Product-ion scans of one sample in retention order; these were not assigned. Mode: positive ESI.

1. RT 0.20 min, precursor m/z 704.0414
175.0330 (0.04),
238.9232 (0.04),
274.9896 (0.04),
304.8641 (0.04),
565.1639 (0.04),
609.7303 (0.04),
643.9404 (0.04),
644.0162 (1.00),
645.0184 (0.18),
646.0118 (0.06)

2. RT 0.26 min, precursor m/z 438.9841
80.9488 (0.25),
142.9026 (0.05),
196.8629 (0.05),
199.9918 (0.06),
261.0096 (0.08),
337.0381 (0.05),
381.0190 (0.13),
382.0390 (0.05),
403.0070 (1.00),
404.0172 (0.12)

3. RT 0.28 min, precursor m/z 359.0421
199.9887 (0.13),
204.0209 (0.03),
255.0327 (0.05),
257.0431 (0.03),
269.0493 (0.16),
270.0535 (0.03),
287.0570 (0.03),
301.0363 (0.06),
315.0549 (0.06),
359.0425 (1.00)

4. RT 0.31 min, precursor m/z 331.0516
177.0332 (0.04),
184.0484 (0.04),
203.0571 (0.09),
241.0811 (0.04),
251.0338 (0.09),
269.0531 (0.07),
287.0519 (0.15),
305.0654 (0.12),
306.0556 (0.04),
331.0531 (1.00)

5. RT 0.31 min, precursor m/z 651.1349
203.0505 (0.03),
269.0474 (0.05),
315.0793 (1.00),
316.0840 (0.13),
317.0816 (0.04),
359.0426 (0.74),
360.0443 (0.08),
403.0041 (0.06),
651.1359 (0.39)

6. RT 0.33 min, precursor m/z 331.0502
125.1068 (0.07),
201.0592 (0.06),
207.0467 (0.09),
217.0898 (0.09),
225.0536 (0.27),
227.0333 (0.06),
269.0461 (0.11),
287.0551 (0.23),
305.0645 (0.15),
331.0510 (1.00)

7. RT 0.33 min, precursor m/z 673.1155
269.0458 (0.04),
315.0785 (0.74),
316.0859 (0.07),
333.0605 (0.03),
337.0599 (0.69),
381.0261 (0.20),
418.9760 (0.03),
638.9883 (0.04),
670.1212 (0.04),
673.1180 (1.00)

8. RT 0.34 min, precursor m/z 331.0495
213.0531 (0.07),
225.0584 (0.20),
243.0588 (0.14),
261.0261 (0.07),
261.0780 (0.11),
269.0417 (0.07),
287.0590 (0.23),
305.0683 (0.16),
306.0885 (0.07),
331.0527 (1.00)

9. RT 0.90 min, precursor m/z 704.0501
203.0495 (0.04),
343.3789 (0.03),
352.8541 (0.03),
603.0297 (0.04),
644.0085 (1.00),
645.0116 (0.20),
646.0107 (0.05)

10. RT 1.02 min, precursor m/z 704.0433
83.0230 (0.03),
84.9128 (0.03),
163.0338 (0.04),
583.0151 (0.03),
622.0388 (0.05),
640.0388 (0.04),
644.0120 (1.00),
645.0110 (0.16),
646.0078 (0.05),
646.8354 (0.03)

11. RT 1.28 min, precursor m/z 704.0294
418.8823 (0.05),
540.8719 (0.04),
589.8692 (0.04),
616.8729 (0.03),
638.2234 (0.03),
643.1055 (0.04),
644.0157 (1.00),
645.0189 (0.24),
646.0001 (0.11),
650.5061 (0.03)

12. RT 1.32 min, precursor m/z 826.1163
159.0945 (0.06),
188.0721 (0.13),
203.0565 (0.07),
205.0965 (0.32),
597.8350 (0.06),
621.8931 (0.13),
621.9568 (0.09),
622.0318 (1.00),
623.0406 (0.12),
644.0059 (0.21)

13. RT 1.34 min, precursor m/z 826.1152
188.0726 (0.21),
189.0682 (0.08),
205.0965 (0.43),
206.1031 (0.06),
477.9815 (0.07),
622.0266 (1.00),
623.0298 (0.09),
624.0347 (0.07),
644.0269 (0.05),
659.1229 (0.05)

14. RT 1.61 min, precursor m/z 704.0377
380.9062 (0.06),
452.9368 (0.05),
470.9562 (0.04),
508.8125 (0.05),
536.7947 (0.04),
600.8561 (0.05),
640.7750 (0.05),
644.0103 (1.00),
644.1085 (0.06),
645.0150 (0.11)

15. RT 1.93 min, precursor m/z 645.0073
452.8232 (0.54),
460.8899 (0.29),
462.0349 (0.59),
507.7918 (0.43),
508.8657 (0.34),
510.7300 (0.55),
577.0022 (0.46),
596.8344 (0.43),
645.0130 (1.00)

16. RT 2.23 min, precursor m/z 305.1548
90.9707 (0.07),
112.0510 (0.11),
169.0747 (0.10),
225.0509 (0.10),
236.9193 (0.12),
276.9915 (0.14),
305.1540 (1.00)

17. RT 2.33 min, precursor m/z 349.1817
163.0092 (0.09),
226.9675 (0.15),
232.7711 (0.06),
232.9824 (0.17),
244.8685 (0.08),
262.9914 (0.11),
280.9981 (0.05),
286.0055 (0.09),
287.0860 (0.09),
349.1816 (1.00)

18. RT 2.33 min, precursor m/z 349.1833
172.0314 (0.07),
185.0886 (0.06),
203.0785 (0.07),
203.9989 (0.08),
229.0441 (0.07),
244.9744 (0.06),
286.0027 (0.05),
304.0202 (0.12),
329.9334 (0.06),
349.1859 (1.00)

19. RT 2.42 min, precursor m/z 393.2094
90.9795 (0.08),
159.0892 (0.08),
199.0540 (0.06),
210.9669 (0.07),
232.1357 (0.06),
305.0135 (0.07),
333.9754 (0.07),
335.0998 (0.08),
368.8252 (0.06),
393.2114 (1.00)

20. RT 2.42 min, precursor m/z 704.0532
232.9825 (0.10),
368.9252 (0.13),
465.8412 (0.11),
597.7279 (0.12),
600.9544 (0.10),
644.0092 (1.00),
644.9681 (0.16),
645.0063 (0.59),
646.0317 (0.12),
667.9173 (0.10)

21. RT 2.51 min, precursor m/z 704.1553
168.0657 (0.10),
186.0751 (0.14),
228.1317 (0.10),
274.0911 (0.23),
275.0950 (0.14),
292.1046 (0.20),
568.3122 (0.12),
644.0079 (1.00),
645.0129 (0.19),
657.2283 (0.10)

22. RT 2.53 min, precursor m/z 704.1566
103.0453 (0.06),
202.1261 (0.08),
204.0848 (0.20),
274.0892 (0.28),
292.1033 (0.08),
626.6717 (0.07),
644.0106 (1.00),
645.0150 (0.23),
646.0321 (0.07),
686.9053 (0.07)

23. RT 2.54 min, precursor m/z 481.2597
173.1265 (0.11),
198.9887 (0.08),
199.0593 (0.08),
200.9136 (0.13),
229.0435 (0.08),
345.0164 (0.11),
351.2411 (0.08),
361.9532 (0.10),
363.0318 (0.08),
481.2594 (1.00)

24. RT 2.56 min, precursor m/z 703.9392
132.9904 (0.04),
204.0941 (0.06),
238.0689 (0.04),
261.1415 (0.04),
274.0937 (0.11),
568.0613 (0.04),
605.0710 (0.04),
644.0099 (1.00),
645.0181 (0.11),
665.3033 (0.04)

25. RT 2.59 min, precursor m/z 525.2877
251.0330 (0.08),
262.9179 (0.10),
273.1282 (0.07),
353.9888 (0.11),
378.9944 (0.07),
382.3098 (0.08),
475.9562 (0.08),
505.1388 (0.10),
522.1056 (0.07),
525.2861 (1.00)

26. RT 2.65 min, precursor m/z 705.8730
228.1407 (0.13),
270.1819 (0.06),
385.2214 (0.06),
412.1987 (0.07),
550.8912 (0.10),
587.0182 (0.08),
644.0095 (1.00),
645.0176 (0.14),
695.8831 (0.08),
703.8899 (0.08)

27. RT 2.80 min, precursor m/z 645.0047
135.0009 (0.97),
249.3150 (0.89),
354.8770 (0.50),
360.1122 (0.69),
368.8943 (0.69),
438.9230 (0.61),
457.1983 (1.00),
513.3755 (0.72),
547.0685 (0.94),
554.8464 (0.94)

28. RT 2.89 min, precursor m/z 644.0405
83.0224 (0.46),
302.9510 (0.48),
337.2582 (1.00),
419.1010 (0.49),
431.2885 (0.61),
464.9888 (0.58),
542.7959 (0.55),
544.9496 (0.59),
576.9250 (0.48),
586.8002 (0.54)

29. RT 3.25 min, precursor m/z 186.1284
84.9183 (0.11),
93.0403 (0.08),
99.0574 (0.08),
127.0952 (0.25),
145.1045 (0.15),
147.0118 (0.10),
162.0081 (0.11),
163.1138 (1.00),
181.1277 (0.30),
186.1303 (0.11)

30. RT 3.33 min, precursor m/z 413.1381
142.9373 (1.00),
144.9350 (0.06),
250.1470 (0.06),
288.9816 (0.07),
309.9430 (0.09),
329.0421 (0.10),
331.0626 (0.12),
375.0809 (0.08),
385.1501 (0.08),
410.2523 (0.09)

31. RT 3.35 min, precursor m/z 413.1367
142.9384 (1.00),
144.9380 (0.07),
147.1140 (0.13),
160.9460 (0.09),
253.2035 (0.09),
269.0682 (0.09),
273.2077 (0.08),
288.9445 (0.07),
296.7801 (0.06),
336.7832 (0.06)

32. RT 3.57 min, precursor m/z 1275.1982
462.2152 (0.75),
546.2633 (0.47),
1036.2814 (0.50),
1075.1395 (1.00),
1163.0177 (0.57),
1184.4462 (0.64),
1189.8020 (0.54),
1223.4546 (0.54),
1253.4769 (0.59),
1273.6367 (0.49)

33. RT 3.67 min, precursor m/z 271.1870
158.8891 (0.27),
165.1286 (0.25),
173.0325 (0.21),
175.1074 (0.16),
201.0517 (0.28),
251.2100 (0.21),
252.2019 (0.18),
256.2623 (0.48),
271.1873 (1.00)

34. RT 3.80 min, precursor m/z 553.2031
188.9216 (0.10),
221.0000 (0.14),
293.1157 (0.12),
317.0940 (0.09),
330.0340 (0.08),
377.1695 (0.54),
378.1747 (0.15),
488.1997 (0.08),
532.2930 (0.09),
553.2007 (1.00)

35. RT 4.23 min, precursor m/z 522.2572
167.9745 (0.22),
184.0732 (0.57),
361.2779 (0.17),
385.2720 (0.44),
463.2246 (0.20),
481.2332 (1.00),
482.2345 (0.17),
508.2866 (0.32),
520.3359 (0.26),
522.2528 (0.27)

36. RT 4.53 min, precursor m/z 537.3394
255.2126 (0.10),
287.2310 (0.09),
356.8996 (0.10),
364.1838 (0.10),
475.1731 (0.11),
489.1908 (0.11),
495.1156 (0.10),
499.3062 (0.10),
535.3627 (0.11),
537.3395 (1.00)

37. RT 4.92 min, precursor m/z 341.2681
94.1198 (0.11),
130.9497 (0.08),
138.0433 (0.12),
222.9462 (0.08),
267.1971 (0.07),
286.1593 (0.09),
300.8234 (0.08),
306.2827 (0.08),
338.7732 (0.09),
341.2663 (1.00)

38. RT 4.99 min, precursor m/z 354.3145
93.0384 (0.10),
115.0771 (0.09),
131.0883 (0.34),
141.1072 (0.16),
312.1937 (0.11),
313.2916 (0.55),
331.3023 (1.00),
332.3065 (0.32),
349.3123 (0.14),
354.3147 (0.44)

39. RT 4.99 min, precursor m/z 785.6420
125.0559 (0.05),
184.0730 (1.00),
184.8894 (0.06),
185.0774 (0.16),
266.8169 (0.06),
353.2783 (0.06),
375.1367 (0.06),
599.5415 (0.07),
625.1651 (0.05),
785.6534 (0.20)

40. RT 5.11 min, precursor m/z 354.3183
78.0094 (0.08),
79.0250 (0.06),
95.0204 (0.06),
113.0767 (0.15),
127.0942 (0.07),
313.2941 (0.18),
314.2952 (0.09),
331.3007 (1.00),
332.3007 (0.22),
354.3177 (0.19)

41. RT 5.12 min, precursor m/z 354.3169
113.0781 (0.10),
117.0736 (0.30),
256.9668 (0.10),
295.2769 (0.11),
313.2934 (0.39),
314.2943 (0.27),
331.3070 (1.00),
332.3035 (0.18),
349.3075 (0.25),
354.3137 (0.37)

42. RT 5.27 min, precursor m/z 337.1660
182.9930 (0.15),
195.0641 (0.13),
211.0220 (0.16),
225.0467 (0.24),
227.0341 (0.23),
237.1250 (0.21),
267.0837 (0.14),
329.2279 (0.13),
335.1451 (0.17),
337.1658 (1.00)

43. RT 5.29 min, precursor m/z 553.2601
221.1873 (0.12),
247.1726 (0.16),
299.1120 (0.11),
359.2994 (0.11),
383.1595 (0.12),
514.9597 (0.11),
550.6322 (0.17),
551.3638 (0.17),
551.6398 (0.75),
553.2566 (1.00)

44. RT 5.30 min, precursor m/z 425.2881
80.9487 (0.06),
149.0324 (0.13),
175.1454 (0.10),
277.2135 (0.09),
279.2614 (0.06),
300.8190 (0.07),
321.8602 (0.07),
378.3440 (0.09),
386.1211 (0.07),
425.2897 (1.00)

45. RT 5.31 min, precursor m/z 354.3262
75.0278 (0.12),
113.0790 (0.13),
131.0862 (0.11),
313.2900 (0.24),
314.2983 (0.13),
331.3021 (1.00),
332.3021 (0.19),
336.3276 (0.13),
349.3116 (0.16),
354.3216 (0.93)

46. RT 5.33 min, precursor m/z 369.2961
187.0043 (0.11),
203.1124 (0.11),
254.0641 (0.13),
258.8577 (0.10),
304.7070 (0.10),
324.3361 (0.16),
359.2729 (0.11),
362.8731 (0.10),
367.2804 (0.12),
369.3003 (1.00)

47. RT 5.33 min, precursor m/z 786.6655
184.0728 (1.00),
185.0726 (0.07),
784.5793 (0.05)

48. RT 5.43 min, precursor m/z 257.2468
75.0464 (0.76),
85.0986 (0.56),
87.0404 (0.61),
95.0864 (0.71),
97.1009 (1.00),
121.0900 (0.64),
125.0987 (0.59),
191.1671 (0.98),
215.2026 (0.66),
237.2241 (0.78)

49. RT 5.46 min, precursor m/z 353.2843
79.0223 (0.12),
125.1317 (0.15),
127.0981 (0.16),
131.0866 (0.24),
145.1063 (0.18),
285.2655 (0.12),
295.2870 (0.12),
313.2859 (0.54),
314.0041 (0.13),
331.3055 (1.00)

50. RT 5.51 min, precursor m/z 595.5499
280.2303 (0.04),
391.1992 (0.05),
539.4442 (0.06),
557.4573 (0.07),
574.4489 (0.05),
575.4650 (0.07),
577.5392 (0.20),
578.5416 (0.12),
592.4637 (0.07),
595.5494 (1.00)

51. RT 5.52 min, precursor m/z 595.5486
133.0817 (0.10),
180.2317 (0.10),
187.1311 (0.09),
333.2881 (0.10),
391.1881 (0.23),
417.3430 (0.10),
557.4489 (0.10),
592.4905 (0.13),
593.4140 (0.09),
595.5493 (1.00)

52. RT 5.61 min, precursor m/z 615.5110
196.8633 (0.26),
263.2337 (0.26),
281.2508 (0.38),
299.2579 (1.00),
300.2717 (0.36),
311.2957 (0.23),
339.2448 (0.27),
577.3341 (0.35),
590.3803 (0.32),
613.4509 (0.40)

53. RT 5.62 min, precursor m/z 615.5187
181.1559 (0.23),
245.2275 (0.39),
299.2612 (0.87),
300.2647 (0.31),
301.2169 (0.27),
301.2676 (0.24),
362.2320 (0.25),
433.2704 (0.25),
579.3494 (0.29),
613.4383 (1.00)

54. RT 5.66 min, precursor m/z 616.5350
193.1560 (0.22),
263.2391 (0.36),
281.2494 (0.30),
282.2497 (0.22),
299.2597 (1.00),
335.2117 (0.20),
337.2281 (0.24),
407.4037 (0.24),
535.3199 (0.22),
540.0054 (0.36)

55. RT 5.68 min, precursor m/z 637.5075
80.9662 (0.12),
184.8871 (0.09),
194.2496 (0.11),
260.8368 (0.13),
278.8242 (0.12),
380.2878 (0.10),
470.7659 (0.10),
489.6582 (0.11),
635.4440 (0.13),
637.5051 (1.00)

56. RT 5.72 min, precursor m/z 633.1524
221.0382 (0.06),
223.0725 (0.06),
356.0684 (0.06),
357.0752 (0.14),
371.1089 (0.09),
372.1008 (0.16),
373.0859 (0.13),
630.0806 (0.08),
631.4423 (0.10),
633.1499 (1.00)

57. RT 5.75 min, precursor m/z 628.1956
223.0639 (0.22),
266.9982 (0.38),
297.0828 (0.42),
299.0644 (0.86),
342.0155 (0.23),
355.0710 (0.81),
359.0258 (0.26),
371.1010 (1.00),
372.1005 (0.41),
447.1238 (0.24)

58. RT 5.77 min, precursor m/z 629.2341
331.1022 (1.00),
332.1109 (0.09),
333.1067 (0.07),
339.2487 (0.06),
343.1016 (0.20),
344.1057 (0.10),
356.0633 (0.07),
609.3834 (0.09),
627.4399 (0.07),
629.2401 (0.51)

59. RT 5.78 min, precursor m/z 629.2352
331.1025 (1.00),
332.1090 (0.24),
333.1263 (0.06),
343.1035 (0.49),
344.1033 (0.13),
373.1052 (0.08),
461.3680 (0.08),
615.4496 (0.08),
627.4041 (0.07),
629.2292 (0.41)

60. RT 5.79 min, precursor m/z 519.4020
80.9455 (0.04),
181.1175 (0.04),
215.1390 (0.04),
228.1821 (0.05),
239.1620 (1.00),
247.1665 (0.06),
303.2367 (0.12),
516.3490 (0.06),
517.3818 (0.10),
519.4064 (0.55)

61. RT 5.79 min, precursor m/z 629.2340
239.1601 (0.05),
301.1206 (0.05),
331.0330 (0.07),
331.1018 (1.00),
332.1037 (0.20),
343.1041 (0.46),
344.1082 (0.11),
373.0965 (0.06),
445.1245 (0.05),
629.2413 (0.48)

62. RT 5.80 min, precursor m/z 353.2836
77.0092 (0.13),
99.0645 (0.14),
118.0728 (0.14),
147.0835 (0.16),
179.1086 (0.13),
229.2032 (0.12),
310.3189 (0.17),
313.2927 (0.13),
331.3012 (1.00),
332.3056 (0.30)

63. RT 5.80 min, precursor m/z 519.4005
80.9565 (0.06),
178.1048 (0.07),
239.1642 (0.86),
240.1618 (0.11),
280.1864 (0.07),
303.2344 (0.14),
503.4093 (0.08),
517.3851 (0.17),
517.4414 (0.08),
519.4012 (1.00)

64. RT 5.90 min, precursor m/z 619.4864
309.9476 (0.10),
337.2336 (0.11),
339.2448 (0.13),
475.9995 (0.11),
477.9938 (0.14),
540.0040 (0.47),
541.0014 (0.16),
558.0221 (0.17),
617.4706 (0.77),
619.4896 (1.00)

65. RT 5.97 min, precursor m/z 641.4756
294.1579 (0.12),
311.1358 (0.11),
347.2896 (0.10),
361.2327 (0.71),
362.2406 (0.13),
378.2103 (0.10),
596.6544 (0.10),
639.4166 (0.19),
639.4502 (0.13),
641.4692 (1.00)

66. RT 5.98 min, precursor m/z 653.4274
266.1153 (0.11),
342.7790 (0.12),
373.1809 (0.43),
375.1844 (0.21),
381.1060 (0.12),
389.1781 (0.19),
391.1924 (1.00),
392.1969 (0.16),
393.2009 (0.47),
653.4315 (0.34)

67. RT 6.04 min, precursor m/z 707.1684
227.0508 (0.04),
300.1235 (0.03),
343.2266 (0.04),
356.0732 (0.05),
366.1521 (0.04),
532.9909 (0.03),
539.3890 (0.03),
543.4182 (0.03),
628.0015 (0.03),
707.1725 (1.00)

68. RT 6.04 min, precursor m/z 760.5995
184.0728 (1.00),
185.0737 (0.04),
619.4965 (0.05),
641.4808 (0.04),
643.2638 (0.04),
708.1833 (0.04),
757.5015 (0.06),
758.0261 (0.06),
758.5320 (0.04),
758.5798 (0.04)

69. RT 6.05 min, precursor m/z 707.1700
299.0573 (0.02),
355.0705 (0.02),
356.0693 (0.02),
371.1013 (0.03),
372.0999 (0.02),
373.0985 (0.04),
445.1262 (0.02),
520.1371 (0.02),
705.5118 (0.01),
707.1703 (1.00)

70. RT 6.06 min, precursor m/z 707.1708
299.0579 (0.03),
301.0586 (0.03),
355.0675 (0.06),
361.0262 (0.02),
371.1013 (0.03),
373.0997 (0.03),
374.1059 (0.02),
431.0870 (0.03),
447.1229 (0.02),
707.1700 (1.00)

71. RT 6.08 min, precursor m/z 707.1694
182.9786 (0.03),
183.0663 (0.04),
227.0461 (0.05),
355.0686 (0.03),
371.1102 (0.03),
447.1199 (0.04),
448.1128 (0.04),
560.5263 (0.03),
586.4454 (0.03),
707.1709 (1.00)

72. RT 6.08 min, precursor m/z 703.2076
192.8999 (0.29),
281.0501 (0.31),
299.0581 (0.33),
355.0693 (1.00),
371.1064 (0.51),
373.1002 (0.33),
445.1092 (0.37),
450.7587 (0.26),
663.4626 (0.30),
691.1573 (0.27)

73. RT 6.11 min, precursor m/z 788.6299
184.0723 (1.00),
185.0746 (0.05),
456.2324 (0.04),
619.4886 (0.05),
619.5239 (0.05),
785.6533 (0.15),
786.5955 (0.10),
786.6231 (0.10),
786.6536 (0.13),
788.6215 (0.16)

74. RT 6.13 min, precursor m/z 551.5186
198.8766 (0.23),
253.2185 (0.23),
281.2898 (0.46),
282.2814 (1.00),
308.8906 (0.25),
399.8354 (0.26),
433.2035 (0.24),
491.5035 (0.26),
515.4390 (0.30),
546.4952 (0.27)

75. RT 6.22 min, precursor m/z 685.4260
160.9706 (0.10),
172.9814 (0.10),
238.8203 (0.09),
319.2209 (0.09),
329.1766 (0.11),
410.7848 (0.12),
472.9229 (0.09),
513.1149 (0.09),
518.9764 (0.11),
685.4288 (1.00)

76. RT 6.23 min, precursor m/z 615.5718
258.8040 (0.10),
281.1340 (0.09),
284.9770 (0.09),
312.8014 (0.10),
356.2444 (0.11),
455.3631 (0.11),
480.2129 (0.10),
574.8312 (0.15),
613.3540 (0.10),
615.5802 (1.00)

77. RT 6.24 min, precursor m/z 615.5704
123.0536 (0.97),
206.8738 (0.88),
293.9301 (0.88),
303.9025 (0.91),
330.8842 (0.91),
359.0652 (1.00),
361.7371 (0.76),
411.1635 (0.85),
553.9227 (0.79),
579.5255 (0.85)

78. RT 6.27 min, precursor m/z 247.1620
124.0879 (1.00),
125.0915 (0.05),
148.0874 (0.18),
149.9141 (0.04),
189.1131 (0.10),
206.1450 (0.06),
226.0815 (0.09)

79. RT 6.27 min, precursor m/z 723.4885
439.2026 (0.06),
496.2708 (0.08),
551.3467 (0.07),
607.3887 (0.15),
663.4537 (0.21),
664.4568 (0.16),
685.4323 (1.00),
686.4363 (0.43),
703.4508 (0.07),
721.4990 (0.06)

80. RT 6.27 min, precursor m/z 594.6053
189.0490 (0.11),
225.1832 (0.11),
309.3235 (0.43),
310.3115 (1.00),
311.3102 (0.14),
327.3343 (0.57),
329.3574 (0.11),
333.8854 (0.11),
407.8685 (0.11),
454.9532 (0.11)

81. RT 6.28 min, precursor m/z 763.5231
101.0706 (0.29),
117.0875 (0.05),
184.0727 (1.00),
205.1170 (0.05),
344.8969 (0.05),
353.2538 (0.05),
429.2369 (0.05),
759.6349 (0.09),
760.5902 (0.31),
761.5916 (0.15)

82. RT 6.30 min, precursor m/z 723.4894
551.3373 (0.06),
607.3929 (0.08),
663.4533 (0.11),
664.4595 (0.06),
685.4355 (1.00),
686.4398 (0.35),
687.4421 (0.08)

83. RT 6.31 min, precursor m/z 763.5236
80.9527 (0.07),
101.0709 (0.65),
102.0739 (0.06),
184.0715 (1.00),
422.7064 (0.06),
450.9855 (0.06),
664.3052 (0.07),
673.4528 (0.06),
760.5981 (0.25),
761.5996 (0.14)

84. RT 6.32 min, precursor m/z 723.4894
495.2731 (0.06),
551.3293 (0.05),
607.3945 (0.07),
608.3934 (0.08),
663.4523 (0.17),
664.4539 (0.06),
685.4356 (1.00),
686.4421 (0.25),
687.4487 (0.07)

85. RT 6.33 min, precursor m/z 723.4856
551.3249 (0.03),
607.3912 (0.06),
663.4545 (0.19),
664.4642 (0.06),
685.4370 (1.00),
686.4420 (0.34),
687.4453 (0.05)

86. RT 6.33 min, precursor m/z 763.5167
101.0718 (0.61),
124.9953 (0.06),
184.0712 (1.00),
185.0736 (0.12),
448.1779 (0.05),
505.8744 (0.05),
607.3975 (0.06),
651.8923 (0.06),
760.5922 (0.25),
761.5948 (0.08)

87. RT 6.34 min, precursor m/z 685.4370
190.9027 (0.01),
685.4361 (1.00)

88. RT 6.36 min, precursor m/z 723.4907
495.2628 (0.03),
551.3248 (0.07),
552.3348 (0.03),
607.3898 (0.12),
608.4005 (0.05),
663.4583 (0.13),
664.4465 (0.09),
685.4393 (1.00),
686.4385 (0.40),
687.4443 (0.07)

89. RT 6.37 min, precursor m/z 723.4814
495.2659 (0.10),
551.3338 (0.05),
607.3929 (0.06),
608.3895 (0.04),
663.4550 (0.12),
664.4540 (0.09),
685.4362 (1.00),
686.4355 (0.26),
687.4313 (0.04)

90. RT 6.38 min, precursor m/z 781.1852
124.0867 (0.09),
184.0731 (0.53),
247.1742 (0.09),
297.0870 (0.08),
371.1016 (0.14),
372.0926 (0.15),
441.7372 (0.11),
445.1189 (0.09),
745.4221 (0.09),
781.1899 (1.00)

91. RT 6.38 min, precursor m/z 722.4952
439.1983 (0.03),
495.2608 (0.07),
551.3264 (0.13),
607.3907 (0.10),
608.3968 (0.06),
663.4517 (0.20),
664.4583 (0.09),
685.4385 (1.00),
686.4337 (0.16),
687.4555 (0.04)

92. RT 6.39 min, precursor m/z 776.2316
184.0726 (0.61),
223.0653 (0.47),
281.0518 (0.31),
299.0624 (0.48),
355.0670 (1.00),
360.0217 (0.37),
371.0970 (0.60),
372.1009 (0.47),
429.0782 (0.40),
445.1235 (0.32)

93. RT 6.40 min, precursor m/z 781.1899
124.0877 (0.04),
184.0734 (0.08),
300.0643 (0.04),
356.0691 (0.05),
371.0994 (0.10),
372.1036 (0.05),
373.1014 (0.09),
446.1203 (0.07),
505.1108 (0.04),
781.1865 (1.00)

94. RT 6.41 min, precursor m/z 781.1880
124.0870 (0.04),
184.0730 (0.13),
297.0811 (0.05),
355.0673 (0.10),
356.0716 (0.05),
371.1015 (0.10),
372.1045 (0.06),
429.0939 (0.04),
430.0913 (0.04),
781.1887 (1.00)

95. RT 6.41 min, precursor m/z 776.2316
223.0623 (0.90),
297.0787 (0.21),
299.0622 (0.45),
355.0729 (0.55),
356.0677 (0.23),
359.0241 (0.31),
371.1000 (1.00),
372.1069 (0.53),
445.1234 (0.53),
446.1181 (0.32)

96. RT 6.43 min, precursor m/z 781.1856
184.0711 (0.21),
208.8998 (0.04),
223.0584 (0.05),
300.0520 (0.04),
372.0942 (0.04),
373.0953 (0.08),
445.1193 (0.10),
446.1258 (0.04),
447.1224 (0.04),
781.1859 (1.00)

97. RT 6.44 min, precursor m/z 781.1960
184.0755 (0.36),
262.1879 (0.08),
357.0721 (0.08),
373.0968 (0.09),
375.7061 (0.07),
415.1154 (0.07),
430.0835 (0.09),
446.1364 (0.13),
607.3922 (0.07),
781.1927 (1.00)

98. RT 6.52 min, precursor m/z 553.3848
219.9030 (0.08),
360.3215 (0.06),
381.8010 (0.06),
465.2634 (0.07),
533.4121 (0.07),
535.4353 (0.06),
550.5663 (0.09),
550.6284 (1.00),
551.6365 (0.39),
553.3801 (0.09)

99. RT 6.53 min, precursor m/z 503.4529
80.9435 (0.14),
96.0885 (0.11),
136.0470 (0.14),
193.0178 (0.12),
261.1570 (0.12),
421.1118 (0.14),
438.9827 (0.12),
455.1747 (0.12),
501.3171 (0.24),
503.4557 (1.00)

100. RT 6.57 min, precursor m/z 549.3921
82.9437 (0.27),
87.9799 (0.27),
148.9332 (0.33),
209.1493 (0.27),
267.8402 (0.28),
298.3561 (0.27),
370.7216 (0.27),
371.1693 (0.28),
473.4736 (0.36),
549.3870 (1.00)

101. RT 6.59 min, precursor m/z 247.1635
124.0861 (1.00),
125.9772 (0.07),
148.0844 (0.07),
149.0871 (0.05),
165.1121 (0.13),
206.1375 (0.06),
247.1640 (0.20)

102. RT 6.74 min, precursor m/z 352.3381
75.0270 (0.37),
87.0659 (0.18),
145.1060 (0.10),
203.1812 (0.12),
252.2543 (0.09),
319.3180 (0.09),
329.3252 (1.00),
330.3274 (0.31),
350.1916 (0.09),
352.3399 (0.60)

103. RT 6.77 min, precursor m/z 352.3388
75.0267 (0.11),
127.0943 (0.10),
139.1515 (0.16),
175.1471 (0.11),
231.2180 (0.13),
329.3230 (1.00),
330.3225 (0.28),
331.3199 (0.10),
350.1829 (0.12),
352.3438 (0.27)

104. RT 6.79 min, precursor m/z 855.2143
223.0655 (0.23),
355.0797 (0.31),
356.0654 (0.28),
357.0627 (0.35),
371.1014 (0.58),
372.0991 (0.31),
446.1150 (0.41),
448.1181 (0.33),
852.2245 (0.23),
855.2137 (1.00)

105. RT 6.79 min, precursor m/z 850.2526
281.0517 (0.19),
297.0807 (0.19),
298.0831 (0.17),
341.0182 (0.20),
355.0726 (1.00),
356.0729 (0.51),
358.0880 (0.17),
359.0277 (0.19),
371.1007 (0.49),
429.0854 (0.26)

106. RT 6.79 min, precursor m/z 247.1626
80.9468 (0.05),
83.0657 (0.06),
124.0582 (0.07),
124.0870 (1.00),
125.0897 (0.21),
148.0930 (0.07),
153.0739 (0.07),
185.8930 (0.05),
240.8750 (0.05),
247.1638 (0.20)

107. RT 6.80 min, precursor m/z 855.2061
341.0177 (0.18),
355.0717 (0.35),
356.0661 (0.29),
357.0715 (0.20),
358.0679 (0.13),
371.1014 (0.15),
372.1000 (0.20),
373.0948 (0.14),
446.1173 (0.21),
855.2056 (1.00)

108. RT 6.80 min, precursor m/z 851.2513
223.0606 (0.32),
266.9950 (0.31),
298.0850 (0.23),
299.0584 (0.27),
355.0699 (0.86),
357.0696 (0.34),
371.0990 (1.00),
372.0973 (0.25),
373.0997 (0.29),
445.1213 (0.52)

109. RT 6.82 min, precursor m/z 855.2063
223.0602 (0.07),
355.0694 (0.17),
356.0736 (0.09),
357.0674 (0.15),
371.1018 (0.11),
372.0979 (0.09),
373.1080 (0.13),
445.1194 (0.06),
447.1239 (0.06),
855.2073 (1.00)

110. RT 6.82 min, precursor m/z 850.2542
223.0641 (0.24),
355.0724 (0.73),
356.0627 (0.47),
357.0705 (0.27),
359.0303 (0.36),
371.1025 (1.00),
429.0897 (0.41),
430.0824 (0.28),
445.1162 (0.44),
446.1256 (0.27)

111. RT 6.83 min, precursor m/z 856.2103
298.0950 (0.07),
341.0190 (0.08),
355.0761 (0.09),
375.0925 (0.08),
429.0939 (0.07),
436.8412 (0.08),
449.1263 (0.07),
521.1363 (0.08),
542.6827 (0.07),
856.2065 (1.00)

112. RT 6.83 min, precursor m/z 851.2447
223.0605 (0.46),
225.0437 (0.43),
297.0815 (0.36),
341.0142 (0.65),
355.0666 (1.00),
356.0726 (0.39),
371.0999 (0.85),
372.1031 (0.77),
373.0913 (0.42),
445.1224 (0.47)

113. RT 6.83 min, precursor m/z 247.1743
80.9493 (0.15),
124.0868 (1.00),
192.0274 (0.04),
201.9190 (0.05),
230.1361 (0.04),
240.8773 (0.06)

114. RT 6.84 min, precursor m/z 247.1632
80.9480 (0.31),
124.0872 (1.00),
125.0910 (0.13),
129.9888 (0.04),
181.9770 (0.05),
189.1122 (0.07),
202.1021 (0.06),
206.1408 (0.08),
230.1225 (0.05),
247.1664 (0.24)

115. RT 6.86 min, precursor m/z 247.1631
80.9492 (0.13),
118.9701 (0.06),
124.0860 (1.00),
126.0909 (0.05),
148.0850 (0.07),
149.0872 (0.09),
165.1141 (0.06),
187.9872 (0.06),
202.0182 (0.06),
206.1408 (0.11)

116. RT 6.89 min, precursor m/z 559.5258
80.9478 (0.24),
107.9622 (0.11),
225.8431 (0.11),
242.8483 (0.11),
274.8822 (0.19),
330.8362 (0.13),
336.8052 (0.11),
403.9525 (0.11),
451.8513 (0.11),
559.5237 (1.00)

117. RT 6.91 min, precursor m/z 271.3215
148.0849 (1.00),
161.1019 (0.49),
228.9922 (0.58),
254.2551 (0.67)

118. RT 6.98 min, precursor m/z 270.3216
110.0974 (1.00),
155.1341 (0.81),
157.8786 (0.51),
172.0902 (0.92),
186.2223 (0.51),
186.9910 (0.89),
202.8547 (0.78),
228.1241 (0.84),
254.2118 (0.57)

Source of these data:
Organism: Homo sapiens
Instrument: maXis
Study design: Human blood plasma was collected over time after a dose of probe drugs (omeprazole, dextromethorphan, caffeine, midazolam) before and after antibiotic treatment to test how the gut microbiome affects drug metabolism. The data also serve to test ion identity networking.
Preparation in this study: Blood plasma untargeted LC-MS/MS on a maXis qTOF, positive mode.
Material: blood plasma
Treatment: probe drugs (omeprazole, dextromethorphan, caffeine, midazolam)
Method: LC-MS/MS positive mode maXis
Time: 005 min after dosing
Clinical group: after antibiotics
Study: INN - Drug Metabolism Blood
Repository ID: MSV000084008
